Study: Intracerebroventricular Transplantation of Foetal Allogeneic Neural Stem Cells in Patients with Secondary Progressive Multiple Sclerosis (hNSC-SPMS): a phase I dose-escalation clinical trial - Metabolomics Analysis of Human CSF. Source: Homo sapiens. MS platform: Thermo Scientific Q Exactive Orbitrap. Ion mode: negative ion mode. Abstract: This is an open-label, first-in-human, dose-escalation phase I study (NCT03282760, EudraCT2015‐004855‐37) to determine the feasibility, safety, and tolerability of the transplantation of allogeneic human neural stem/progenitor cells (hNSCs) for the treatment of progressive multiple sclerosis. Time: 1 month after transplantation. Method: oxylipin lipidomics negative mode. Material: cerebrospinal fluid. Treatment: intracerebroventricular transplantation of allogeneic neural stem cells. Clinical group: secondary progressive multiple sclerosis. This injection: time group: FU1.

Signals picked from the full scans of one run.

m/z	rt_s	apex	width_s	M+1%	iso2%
209.0789	135	4.3e4	14	-	-
154.9953	135	3.2e4	66	-	-
197.1178	135	3.0e4	73	-	-
153.0058	135	2.8e4	2	-	-
188.1002	135	2.8e4	15	-	-
375.9327	135	2.7e4	2	-	-
283.1189	135	2.5e4	19	-	-
743.1404	135	2.3e4	87	-	-
169.0501	135	2.2e4	42	-	-
535.9969	135	3.1e5	2	38	23
339.9560	135	3.0e5	3	11	12
277.0158	135	2.6e5	3	-	-
242.0378	135	2.1e5	3	-	-
287.0447	135	1.7e5	3	-	-
340.9645	135	1.6e5	3	18	22
243.0357	135	1.6e5	3	-	-
226.0066	135	1.5e5	3	-	-
227.0042	135	1.2e5	3	-	-
279.0128	135	1.1e5	3	-	-
485.9778	135	1.1e5	3	33	-
311.0029	135	1.0e5	3	-	-
459.9991	135	9.0e4	3	41	-
343.9619	135	7.7e4	3	-	-
330.9353	135	6.2e4	3	-	-
222.6791	135	5.7e4	2	-	-
383.9827	135	4.8e4	3	-	-
331.0090	135	4.3e4	3	-	-
327.9318	135	4.2e4	4	-	-
296.9589	135	4.2e4	3	-	-
369.8977	135	4.1e4	3	-	-
507.9597	135	4.0e4	3	-	-
183.1021	135	3.9e4	51	-	-
389.9392	135	3.5e4	3	-	-
324.9917	135	3.2e4	2	-	-
332.9329	135	3.1e4	2	-	-
551.1484	135	3.0e4	78	-	-
333.9331	135	2.8e4	2	-	-
384.9908	135	2.6e4	1	-	-
283.0866	135	2.5e4	1	-	-
182.9879	136	2.8e5	3	-	-
365.9039	136	2.0e5	3	21	74
223.3757	136	9.4e4	2	-	-
199.0972	136	7.3e4	26	-	-
291.0162	136	6.6e4	3	-	-
215.0095	136	6.0e4	151	-	-
294.9586	136	4.7e4	3	-	-
331.0711	136	4.5e4	3	-	-
309.0141	136	4.3e4	3	-	-
179.9356	136	4.3e4	67	-	-
278.0149	136	4.2e4	2	-	-
498.0937	136	4.1e4	86	-	-
167.0194	136	3.8e4	4	-	-
285.0035	136	3.8e4	3	-	-
335.9609	136	3.3e4	15	-	-
298.9541	136	2.9e4	3	-	-
500.0906	136	2.7e4	84	-	-
216.9667	136	2.6e4	124	-	-
287.1509	136	2.3e4	28	-	-
297.9567	136	2.2e4	1	-	-
125.0597	136	2.2e4	30	-	-
187.0970	136	2.3e5	16	-	-
257.1033	136	4.9e4	21	-	-
199.0219	136	3.5e4	48	-	-
269.1398	136	2.3e4	30	-	-
213.0377	136	2.2e4	21	-	-
207.9308	136	8.7e4	71	-	-
290.9405	136	3.2e4	42	-	-
150.0009	137	3.8e4	3	-	-
239.0904	137	3.6e4	10	-	-
231.9675	137	3.0e4	65	-	-
233.9466	137	3.9e4	67	-	-
245.1396	137	3.7e4	15	-	-
125.0961	137	3.2e4	17	-	-
236.9121	137	2.8e4	34	-	-
409.2235	137	2.8e4	2	-	-
145.9662	137	2.5e4	49	-	-
525.2707	138	1.0e5	3	25	-
171.1019	139	2.9e5	16	11	-
218.9821	139	2.8e5	111	-	-
146.9224	139	6.7e4	6	-	-
259.0829	139	5.7e4	5	-	-
556.0566	139	3.1e4	2	-	-
261.5390	139	2.7e4	2	-	-
297.0753	139	3.2e5	3	-	-
299.0722	139	1.2e5	3	-	-
395.9923	139	7.6e4	3	-	-
351.1305	139	6.5e4	3	-	-
185.0816	139	6.4e4	73	-	-
350.9946	139	5.8e4	3	-	-
404.0417	139	4.6e4	2	-	-
421.9403	139	4.1e4	4	-	-
305.0885	139	4.0e4	4	-	-
303.1455	139	3.6e4	5	-	-
323.0544	139	3.5e4	3	-	-
377.0677	139	3.2e4	2	-	-
389.9570	139	3.1e4	2	-	-
480.0583	139	3.1e4	3	-	-
243.0877	139	2.9e4	3	-	-
351.0683	139	2.4e4	2	-	-
352.9919	139	2.3e4	2	-	-
385.9636	139	1.7e5	4	16	72
361.0235	139	1.6e5	3	18	18
406.0211	139	1.3e5	3	22	-
506.0370	139	8.8e4	3	28	-
150.9878	139	7.4e4	4	-	-
405.1921	139	6.3e4	2	-	-
364.0216	139	5.4e4	3	-	-
576.1157	139	5.3e4	2	49	-
341.0648	139	4.1e4	3	-	-
423.9368	139	4.0e4	4	-	-
329.1762	139	4.0e4	2	-	-
429.0108	139	3.5e4	3	-	-
127.0389	139	3.4e4	9	-	-
329.0736	139	3.3e4	3	-	-
612.0931	139	3.0e4	2	-	-
474.0086	139	2.7e4	2	-	-
315.0854	139	2.5e4	2	-	-
397.9888	139	2.5e4	3	-	-
192.0661	139	2.4e4	2	-	-
283.1555	139	2.3e4	19	-	-
178.9932	139	2.2e4	63	-	-
528.0193	139	2.2e4	2	-	-
277.0936	139	2.2e4	2	-	-
121.0284	140	1.4e5	180	-	-
301.0061	140	1.2e5	4	-	-
153.0912	140	3.3e4	18	-	-
541.2661	140	2.7e4	2	-	-
302.0052	140	2.6e4	2	-	-
405.9256	140	2.4e4	2	-	-
300.0256	140	8.3e4	3	-	-
353.0140	140	4.1e4	2	-	-
301.0235	141	5.7e4	4	-	-
257.1397	141	5.3e4	22	-	-
224.0615	141	5.9e4	25	-	-
407.2079	142	2.0e5	2	23	-
183.0041	142	1.4e5	5	-	-
331.1919	142	3.1e4	2	-	-
130.0651	142	2.6e4	4	-	-
153.0548	142	2.2e4	26	-	-
369.1744	143	3.6e4	3	-	-
481.2447	143	2.7e4	2	-	-
195.9802	143	2.6e4	4	-	-
225.9154	143	4.4e4	66	-	-
660.0005	143	2.2e4	8	-	-
411.1582	144	2.2e5	4	24	28
303.9890	144	1.8e5	72	-	-
428.0928	144	4.1e4	3	-	-
229.0690	144	2.2e4	26	-	-
541.2660	144	7.6e4	3	34	-
146.9223	144	6.6e4	3	-	-
270.1714	144	2.6e4	2	-	-
234.9111	144	2.2e4	52	-	-
222.6798	145	7.6e4	2	-	-
465.2129	145	2.6e4	6	-	-
201.1128	145	1.5e5	11	-	-
287.0447	145	1.1e5	3	-	-
227.1287	145	5.3e4	49	-	-
240.0638	145	4.2e4	23	-	-
283.0864	145	3.7e4	3	-	-
339.9196	145	3.7e4	71	-	-
465.1106	145	3.5e4	62	-	-
363.9087	145	3.3e4	3	-	-
408.9519	145	3.0e4	2	-	-
756.0745	145	2.9e4	2	-	-
435.9441	145	2.2e4	1	-	-
331.9336	145	2.2e4	5	-	-
375.9328	145	2.9e5	3	19	40
340.9640	145	2.3e5	3	22	18
226.0065	145	2.1e5	3	-	-
242.0378	145	2.1e5	2	-	-
385.9619	145	1.8e5	3	18	-
243.0358	145	1.7e5	2	-	-
357.0081	145	1.6e5	3	19	14
277.0158	145	1.5e5	3	-	-
291.0162	145	1.4e5	3	-	-
227.0042	145	1.4e5	3	-	-
235.9444	145	1.3e5	69	-	-
485.9778	145	1.1e5	3	30	-
383.9824	145	1.0e5	3	-	-
330.9354	145	9.9e4	2	-	-
369.8977	145	9.2e4	3	-	-
329.9274	145	7.7e4	3	-	-
499.0903	145	7.5e4	85	-	-
343.9619	145	7.4e4	3	-	-
279.0128	145	6.8e4	2	-	-
239.9031	145	5.8e4	70	-	-
309.0141	145	5.3e4	3	-	-
331.0711	145	4.9e4	2	-	-
459.9992	145	4.9e4	3	-	-
332.9324	145	3.8e4	3	-	-
339.9561	145	3.6e4	3	-	-
419.9592	145	3.4e4	3	-	-
507.9599	145	3.1e4	2	-	-
657.1586	145	3.0e4	74	-	-
287.9417	145	2.6e4	25	-	-
534.0011	145	2.6e4	1	-	-
301.0235	146	1.1e5	3	-	-
331.0091	146	1.0e5	3	-	-
146.9223	146	6.6e4	2	-	-
357.9667	146	4.0e4	3	-	-
